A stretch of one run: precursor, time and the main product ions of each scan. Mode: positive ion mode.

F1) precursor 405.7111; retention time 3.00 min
84.083	90
119.051	80
120.082	91
129.102	200
130.052	92
136.075	999
137.080	69
147.043	92
147.077	149
181.099	83
195.083	55
203.106	55
227.104	112
239.150	65
240.136	131
244.129	283
245.131	81
391.170	50

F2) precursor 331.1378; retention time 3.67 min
95.060	615
112.086	439
122.069	63
137.022	981
138.026	80
138.065	667
138.102	999
139.105	71
152.080	89
167.128	85
192.064	314
193.060	274
195.123	229
219.075	100
220.059	84
287.111	301
313.127	57
331.138	179

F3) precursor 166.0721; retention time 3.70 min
81.033	129
82.054	60
83.059	57
90.034	40
95.059	652
107.014	158
109.027	124
112.085	72
127.036	83
136.037	188
137.022	999
138.025	140
138.065	75

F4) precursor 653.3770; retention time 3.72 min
70.064	36
169.131	225
185.163	97
197.126	147
213.157	179
245.110	999
246.113	115
310.208	210
311.211	46
381.280	35
409.274	75
427.248	34
441.228	143
442.231	41

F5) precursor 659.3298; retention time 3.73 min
70.064	43
171.109	43
183.147	60
211.141	51
217.131	204
218.133	34
245.110	999
246.112	110
268.161	108
387.233	43
392.175	61
415.228	47
447.221	35
489.227	205
490.232	52
544.273	131
545.273	36
657.355	78

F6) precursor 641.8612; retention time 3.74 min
70.064	49
130.047	33
147.074	219
173.126	184
201.120	69
216.094	39
216.127	37
227.099	93
244.125	999
245.129	147
326.180	31
503.242	44
631.330	38

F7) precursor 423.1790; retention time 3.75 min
114.089	167
131.115	154
136.073	74
137.020	265
143.114	66
150.052	179
178.046	461
194.042	114
218.146	49
224.051	149
247.067	62
263.134	113
265.076	999
266.079	153
275.060	42
293.071	80
405.168	76
423.179	250

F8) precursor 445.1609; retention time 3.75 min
120.078	25
153.097	93
222.118	48
252.127	251
253.130	32
287.057	64
309.146	200
310.150	41
330.197	40
355.131	258
356.133	89
385.142	104
397.140	223
398.143	47
415.149	138
416.150	51
427.154	53
445.160	999

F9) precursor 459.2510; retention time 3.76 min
70.064	186
86.094	59
98.057	117
110.068	51
126.052	102
130.048	54
136.073	156
148.056	51
166.083	58
169.129	452
197.125	235
213.118	69
263.134	999
264.138	221
275.146	104
360.185	929
361.187	229
459.254	53

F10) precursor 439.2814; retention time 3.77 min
70.064	121
86.094	93
98.058	69
126.051	99
183.144	189
184.150	30
211.139	189
229.149	999
230.152	135
326.199	802
327.203	165

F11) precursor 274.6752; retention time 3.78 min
70.064	223
86.095	999
112.085	433
115.084	149
116.068	161
120.077	267
140.078	127
156.108	180
158.090	296
175.115	923
183.144	106
185.099	319
194.112	151
253.160	791
262.149	203
263.134	184
270.183	166
271.168	250

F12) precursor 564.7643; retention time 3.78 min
110.069	365
120.077	445
136.073	999
137.074	161
155.078	261
183.146	167
217.129	794
233.122	357
245.121	260
252.104	204
252.128	178
261.117	411
337.216	272
357.143	746
361.179	250
365.210	250
474.272	213
502.268	254

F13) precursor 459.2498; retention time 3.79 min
70.064	123
120.077	72
126.051	65
129.099	93
169.129	355
181.057	67
195.106	73
197.125	297
213.118	73
215.132	88
217.078	67
235.109	74
251.133	67
263.133	999
264.137	203
348.181	331
360.184	813
361.184	193

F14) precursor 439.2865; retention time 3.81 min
70.065	121
86.095	82
98.058	72
126.053	99
129.101	45
169.132	64
183.148	227
184.149	36
195.112	50
197.125	59
211.142	144
229.152	999
230.155	148
263.136	51
326.203	813
327.207	153

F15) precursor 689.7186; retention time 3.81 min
70.064	68
129.100	132
130.047	68
147.075	212
173.127	360
201.121	103
216.095	68
216.132	77
226.116	164
227.100	72
244.126	999
245.128	165
263.135	69
354.208	135
425.243	120
504.243	70
514.276	64
524.313	135

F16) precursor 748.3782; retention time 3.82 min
136.073	399
169.131	331
181.094	232
197.125	400
198.129	98
231.166	170
258.107	97
280.165	104
292.124	495
293.127	118
328.219	999
329.226	147
421.163	238
422.168	131
439.249	89
457.259	272
617.286	97
748.379	264

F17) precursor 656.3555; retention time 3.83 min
136.076	999
137.079	101
169.135	216
181.097	574
183.148	95
197.128	168
211.143	92
258.108	105
275.101	145
292.128	619
293.132	102
421.171	227
427.255	85
446.274	106
525.315	136
544.280	191
582.336	470
583.340	126

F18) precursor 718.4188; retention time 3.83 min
147.077	149
169.133	305
185.166	186
197.128	196
213.160	124
244.129	999
245.132	141
310.213	135
341.182	163
354.214	118
425.251	86
504.246	133
514.284	165
514.783	108
524.319	154
612.342	124
612.845	99
621.376	84

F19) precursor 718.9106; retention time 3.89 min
169.133	471
173.128	209
185.164	266
197.128	276
200.101	142
213.159	221
226.118	276
244.129	153
245.113	999
246.116	152
341.183	439
354.214	264
425.249	208
514.774	153
524.321	393
525.324	138
612.834	188
613.335	144

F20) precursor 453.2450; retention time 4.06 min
70.066	47
137.023	199
144.102	68
150.054	80
161.128	49
178.050	293
179.056	57
194.046	91
224.054	129
247.069	71
265.082	999
266.088	211
275.065	79
293.075	119
321.107	63
379.162	111
397.173	338
398.174	107

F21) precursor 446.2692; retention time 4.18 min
70.066	255
86.097	152
101.071	108
183.151	190
198.124	173
211.145	193
226.118	616
229.155	999
230.161	122
243.108	136
312.165	162
321.191	113
326.208	375
339.203	131
340.162	899
341.165	163
408.224	151
425.254	266

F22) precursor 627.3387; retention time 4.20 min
110.072	229
136.075	999
155.081	154
185.165	994
213.160	683
217.135	560
245.128	291
261.124	152
270.120	592
317.669	250
337.224	264
365.218	228
439.730	192
480.258	168
502.277	245
521.263	309
521.764	239
537.280	189

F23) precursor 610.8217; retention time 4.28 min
70.067	284
120.081	728
129.102	130
136.075	147
169.132	117
181.097	127
197.125	159
217.134	800
219.149	358
226.155	471
227.103	142
245.131	270
246.130	128
247.145	257
263.137	999
264.138	176
326.171	292
389.214	226

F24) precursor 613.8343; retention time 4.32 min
136.076	201
155.082	156
156.077	389
173.129	775
183.150	105
201.124	999
202.127	113
217.135	225
235.146	85
245.130	120
252.136	107
300.193	334
337.225	294
365.220	240
366.217	209
423.237	172
520.290	788
521.293	230

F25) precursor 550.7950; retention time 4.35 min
70.066	147
133.060	88
136.076	379
155.082	325
183.150	250
213.087	195
217.134	235
230.115	999
231.117	140
235.146	220
240.171	91
245.130	150
252.136	166
263.139	109
337.225	433
338.229	72
365.220	216
399.206	115

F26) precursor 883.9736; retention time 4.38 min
136.077	92
147.077	97
173.130	192
201.124	495
202.129	70
217.135	87
244.131	999
245.132	158
300.194	681
301.197	94
463.256	92
572.349	83
652.346	143
652.851	89
733.878	84
734.380	67
816.444	63
883.974	204

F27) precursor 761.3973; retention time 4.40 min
120.081	440
159.114	306
269.108	334
295.144	337
323.173	594
380.173	377
392.195	999
393.200	290
395.230	250
397.168	366
410.205	400
485.242	421
533.770	259
640.367	395
673.349	387
682.353	365
747.874	432
748.375	350

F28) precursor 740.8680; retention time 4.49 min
166.088	85
167.082	77
185.094	130
217.135	261
218.138	60
226.156	193
233.098	207
245.129	146
246.135	51
261.093	91
263.141	999
264.143	168
326.173	65
389.222	99
610.823	72
611.330	74
633.346	73
714.386	114

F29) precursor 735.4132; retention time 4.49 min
116.072	141
120.082	111
136.077	306
185.165	217
213.161	357
217.135	768
245.130	937
246.134	149
261.125	199
263.142	407
360.194	999
361.197	249
376.227	119
408.195	195
473.280	128
523.258	411
524.264	130
735.414	109

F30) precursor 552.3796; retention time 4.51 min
70.066	67
86.097	54
183.151	405
184.154	47
211.146	561
212.149	63
229.157	999
230.160	146
306.220	42
324.231	108
342.242	78
439.294	43
552.379	166

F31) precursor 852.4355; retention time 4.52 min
120.081	279
159.114	244
295.141	289
323.174	555
392.196	999
395.230	277
410.206	500
491.263	297
516.729	407
526.273	238
621.800	380
622.298	300
640.368	949
641.374	283
670.283	246
769.376	263
818.908	356
819.412	305

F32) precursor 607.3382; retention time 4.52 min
70.066	75
133.062	60
136.077	150
155.083	113
183.150	111
185.166	153
213.089	139
213.161	150
217.135	101
230.115	999
231.118	105
245.130	94
252.137	88
337.226	283
338.229	57
365.221	200
399.205	68
594.328	73

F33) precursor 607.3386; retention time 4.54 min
70.066	81
133.062	61
136.077	197
155.083	161
183.150	128
185.166	170
213.089	137
213.161	156
217.136	121
230.115	999
231.118	112
245.131	113
252.136	107
337.226	299
338.230	71
365.221	203
399.206	89
594.329	60

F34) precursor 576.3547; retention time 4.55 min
70.066	162
86.098	306
155.083	238
183.151	312
211.144	174
231.172	443
342.204	379
342.708	174
356.201	166
390.733	566
391.234	285
404.730	999
405.232	576
405.733	150
410.255	183
447.275	282
455.271	157
461.271	207

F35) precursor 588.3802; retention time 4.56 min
86.097	184
120.082	245
183.151	488
199.182	122
211.146	579
217.135	594
218.139	99
227.177	80
231.173	192
245.131	999
246.133	168
324.231	214
358.215	579
359.219	142
441.312	192
443.306	123
471.301	213
588.380	410

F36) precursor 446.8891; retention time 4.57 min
86.098	294
136.077	497
137.025	210
173.130	908
178.054	152
201.125	147
272.135	161
310.151	208
311.090	730
345.669	138
391.681	252
392.693	167
394.197	519
394.699	279
398.184	130
441.219	999
441.720	606
442.223	291

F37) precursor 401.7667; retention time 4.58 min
70.067	132
86.097	135
110.072	662
138.066	84
166.063	93
178.135	201
183.150	195
206.131	63
211.146	164
223.157	842
224.159	124
229.157	111
234.126	93
251.152	999
252.155	150
330.198	62
364.237	135
376.200	93

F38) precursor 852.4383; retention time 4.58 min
120.081	308
159.115	300
295.144	318
323.174	671
392.196	999
395.233	355
410.205	507
491.266	312
516.734	338
526.277	300
621.796	286
622.305	267
640.372	794
641.377	344
670.289	266
769.381	260
818.913	397
819.413	332

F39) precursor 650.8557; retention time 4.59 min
70.066	83
133.061	75
136.076	84
155.083	129
173.130	251
183.151	131
201.125	439
213.088	126
217.135	96
230.116	999
231.119	103
245.130	91
252.137	110
300.194	247
337.226	291
365.221	234
594.330	115
609.345	90

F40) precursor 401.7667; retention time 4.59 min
70.066	137
86.098	114
110.072	561
138.066	77
166.063	256
178.136	168
183.152	207
211.147	73
223.157	704
224.160	116
229.157	211
234.126	184
251.152	999
252.155	150
261.136	123
279.148	76
364.237	240
376.202	176

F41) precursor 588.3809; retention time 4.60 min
86.097	158
120.082	223
183.151	423
199.182	99
211.146	548
217.135	587
218.138	107
227.177	87
231.173	177
245.130	999
246.133	180
324.231	224
358.216	541
359.220	136
441.310	200
443.307	137
471.301	212
588.381	386

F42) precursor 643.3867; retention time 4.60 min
120.082	78
127.088	244
155.083	537
183.151	703
211.146	574
212.148	75
245.188	121
274.158	78
284.142	192
302.152	144
342.242	999
343.245	187
371.211	79
399.207	151
484.295	81
489.310	76
512.292	99
643.386	164

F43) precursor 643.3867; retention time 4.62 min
70.067	107
120.082	144
127.087	287
155.083	746
183.151	911
184.154	106
211.146	711
217.136	114
245.129	125
245.187	163
284.142	241
302.152	178
342.242	999
343.244	202
371.211	115
399.204	190
484.295	92
643.386	170

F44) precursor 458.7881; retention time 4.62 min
70.066	180
86.098	70
110.072	809
183.150	82
200.140	108
223.157	222
229.156	999
230.160	157
233.141	216
251.155	261
261.136	152
279.148	102
330.161	127
347.186	439
348.173	98
365.195	837
366.197	237
374.227	110

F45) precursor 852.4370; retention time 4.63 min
120.081	219
159.114	208
295.141	205
295.179	221
323.174	468
392.197	999
393.199	237
395.231	300
410.208	397
491.269	234
516.732	190
621.803	275
622.302	202
640.373	615
641.376	259
670.283	268
769.378	214
818.909	339

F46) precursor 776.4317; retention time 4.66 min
197.133	101
230.115	215
245.116	999
246.121	151
296.196	143
331.163	146
342.185	124
395.271	116
455.271	123
486.277	67
527.279	92
555.335	85
583.332	320
584.329	116
626.361	138
707.409	105
725.427	143
726.430	98

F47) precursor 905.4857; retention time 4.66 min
217.135	178
227.104	391
245.131	163
265.160	78
268.166	168
279.137	112
326.174	528
327.173	97
471.231	106
491.255	999
492.259	308
493.254	72
570.297	187
735.377	752
736.383	265
737.390	90
740.400	116
905.485	394

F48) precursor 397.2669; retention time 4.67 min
70.067	93
84.047	125
86.097	258
130.051	794
147.077	288
154.161	94
183.151	899
184.154	140
211.147	999
212.147	114
251.210	71
260.163	69
278.226	101
306.221	283
308.201	255
324.230	259
325.231	71
392.286	69

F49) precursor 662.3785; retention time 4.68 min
70.067	85
197.133	103
199.110	116
245.116	999
246.120	190
296.196	94
297.192	109
298.179	233
342.183	107
355.167	72
397.250	252
455.266	120
468.325	75
472.304	95
496.317	297
497.318	92
583.327	271
622.037	269

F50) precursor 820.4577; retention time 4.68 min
130.049	30
136.078	64
147.078	157
213.162	46
217.139	38
226.119	59
227.104	56
244.132	999
245.135	144
281.127	51
299.138	49
337.225	70
355.166	41
365.224	119
473.281	36
609.346	74
736.407	91
736.900	59

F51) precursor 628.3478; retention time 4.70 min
133.033	147
150.060	583
171.151	483
199.110	343
199.146	206
227.105	546
245.131	218
249.129	274
292.169	172
326.175	144
342.185	372
427.275	171
455.271	465
472.298	207
475.228	212
555.336	154
583.330	999
584.334	400

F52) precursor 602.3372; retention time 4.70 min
86.097	261
101.072	226
120.082	999
121.086	104
132.104	134
233.168	147
245.188	351
251.121	98
272.136	176
293.165	363
307.163	171
371.193	562
371.694	245
403.181	508
404.185	132
406.712	389
407.213	189
585.324	275

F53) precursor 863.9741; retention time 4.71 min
147.077	119
201.126	83
227.105	31
244.132	999
245.133	127
281.127	31
299.137	42
300.196	142
337.227	59
365.222	84
463.262	40
609.345	42
655.345	39
776.443	38

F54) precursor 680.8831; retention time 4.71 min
70.066	48
110.073	48
183.153	42
189.090	74
211.147	66
217.084	182
229.157	999
230.161	155
251.152	60
316.154	49
365.199	58
445.201	40
478.283	33
494.237	58
559.242	39
593.317	36
607.324	44
672.327	39

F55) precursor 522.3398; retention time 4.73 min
86.098	154
110.073	122
130.051	541
147.078	743
166.063	184
183.151	338
211.146	427
223.157	206
234.127	210
251.153	999
252.155	124
260.163	254
324.233	135
364.238	699
365.240	153
376.202	272
421.286	141
461.293	110

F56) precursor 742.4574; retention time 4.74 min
127.088	155
155.083	427
183.151	548
211.147	803
231.173	308
284.142	223
302.153	263
324.232	429
371.213	129
399.207	327
441.312	999
442.316	297
484.297	264
512.293	342
597.382	207
625.378	370
626.380	153
742.458	636

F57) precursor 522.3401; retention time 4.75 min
86.098	150
110.072	114
130.051	569
147.078	742
166.063	219
183.152	339
211.146	445
223.158	207
234.126	226
251.153	999
252.156	170
260.164	223
308.200	105
324.232	127
364.239	697
365.243	186
376.203	261
421.286	126

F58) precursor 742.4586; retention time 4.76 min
127.088	155
155.083	425
183.151	597
211.147	877
231.173	272
284.143	204
302.153	250
324.232	428
371.213	155
399.207	341
441.313	999
442.316	266
484.298	257
512.294	304
597.383	191
625.379	370
626.382	128
742.458	559

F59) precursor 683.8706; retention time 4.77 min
86.098	728
120.082	836
169.135	427
183.152	516
185.167	999
197.130	402
211.147	720
213.161	575
231.173	939
371.195	926
406.712	474
461.275	377
462.282	370
480.249	350
510.809	863
511.311	527
567.351	638
567.854	439

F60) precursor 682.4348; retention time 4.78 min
86.097	604
120.082	301
169.135	238
183.152	534
185.168	999
211.146	447
213.163	504
231.173	896
371.191	270
404.732	431
441.311	237
461.276	339
462.283	276
510.808	747
511.310	543
517.818	241
567.353	433
567.854	371

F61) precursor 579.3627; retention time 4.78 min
86.098	142
110.072	260
130.051	525
147.078	621
183.152	196
211.146	212
223.157	92
251.154	146
260.165	348
324.236	106
347.186	245
365.198	999
366.199	191
393.237	134
470.300	139
478.283	585
479.287	173
575.341	117

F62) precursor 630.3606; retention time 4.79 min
70.065	129
110.073	581
156.079	238
159.093	146
171.079	193
183.152	325
187.110	421
189.089	201
211.147	158
215.106	163
217.084	297
229.157	999
230.157	126
251.155	128
253.134	136
344.148	127
365.200	146
458.195	168

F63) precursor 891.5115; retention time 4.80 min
136.078	666
169.137	180
181.100	395
183.151	196
197.131	227
211.148	194
258.112	188
275.107	194
292.132	999
293.137	190
342.242	398
421.177	806
422.178	202
617.303	143
681.425	302
681.929	328
730.385	184
891.512	999

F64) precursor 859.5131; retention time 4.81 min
169.135	408
197.131	330
230.117	410
231.173	258
240.101	202
258.111	555
437.210	278
441.312	266
567.320	199
615.878	258
616.380	186
730.960	408
731.462	379
731.964	213
850.506	334
851.009	371
851.511	211
859.512	999

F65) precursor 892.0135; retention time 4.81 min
136.077	692
169.134	255
181.099	529
183.151	275
197.132	344
264.140	182
275.107	213
292.133	999
293.133	196
342.244	514
421.178	759
422.182	175
681.423	396
681.931	347
730.387	191
889.479	250
889.978	188
892.011	837

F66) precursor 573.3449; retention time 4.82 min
70.067	281
86.098	529
167.083	219
169.136	999
183.152	214
195.077	210
197.130	408
212.105	433
213.090	254
230.116	673
231.173	405
240.101	311
241.084	208
258.112	466
310.216	192
338.141	203
437.210	204
510.808	272

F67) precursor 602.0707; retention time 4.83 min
110.073	627
156.078	303
183.152	459
187.110	999
188.072	456
197.130	345
205.100	338
211.147	559
223.159	468
230.116	413
251.153	468
253.132	295
292.133	344
296.201	374
376.229	318
461.294	432
473.280	988
474.284	311

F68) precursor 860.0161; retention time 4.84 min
169.136	671
197.131	539
211.147	284
230.117	647
231.173	377
240.101	363
258.112	897
338.139	284
437.211	393
441.313	438
454.235	287
615.879	411
616.381	300
730.961	500
731.464	446
850.508	409
851.010	411
860.016	999

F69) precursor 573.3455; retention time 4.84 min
70.067	287
86.098	526
167.080	222
169.136	999
183.153	264
195.079	277
197.131	386
212.107	491
213.088	252
230.115	557
231.174	457
240.101	301
258.111	331
310.218	230
338.137	317
393.229	203
437.210	218
510.802	191

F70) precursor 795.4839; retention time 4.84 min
183.152	254
199.110	321
209.095	229
211.147	328
227.106	266
231.173	522
280.169	444
308.164	195
326.176	313
393.254	260
421.251	211
439.260	253
441.312	385
680.403	251
680.903	209
736.944	203
737.445	211
795.484	999

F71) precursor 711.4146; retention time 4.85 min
199.110	277
227.106	511
229.122	244
297.193	117
298.179	378
326.174	134
342.187	210
344.185	999
345.190	183
397.250	344
455.275	198
472.297	115
496.319	354
497.326	161
555.341	105
583.331	397
584.333	212
585.337	114

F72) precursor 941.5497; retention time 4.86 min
136.077	322
181.100	196
211.147	108
231.174	128
275.107	106
292.134	601
421.178	511
422.181	112
441.313	214
617.302	117
730.387	172
730.964	180
731.464	154
825.965	163
826.466	148
882.507	135
883.010	127
941.550	999

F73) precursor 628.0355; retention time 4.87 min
70.066	100
86.098	263
118.088	101
136.077	999
137.080	96
169.136	279
181.100	473
183.152	146
197.131	177
231.174	377
258.111	141
264.138	98
275.106	178
292.133	785
293.136	117
421.178	346
510.810	93
617.304	88

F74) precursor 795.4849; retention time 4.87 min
86.098	312
169.137	288
183.151	450
199.110	507
209.094	415
211.147	531
227.106	431
231.173	794
280.170	680
308.164	370
326.176	502
393.255	478
421.251	325
439.261	329
441.312	507
566.328	310
680.405	296
795.486	999

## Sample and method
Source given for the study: food metagenome
MS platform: maXis
Method: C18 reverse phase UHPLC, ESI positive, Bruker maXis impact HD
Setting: solid material, frozen
Extract: ethanol-water (19:1)
Material: Cheese_cow_soft_not_bloomy
Project: GFOP - Food - Beverage - Data set 1
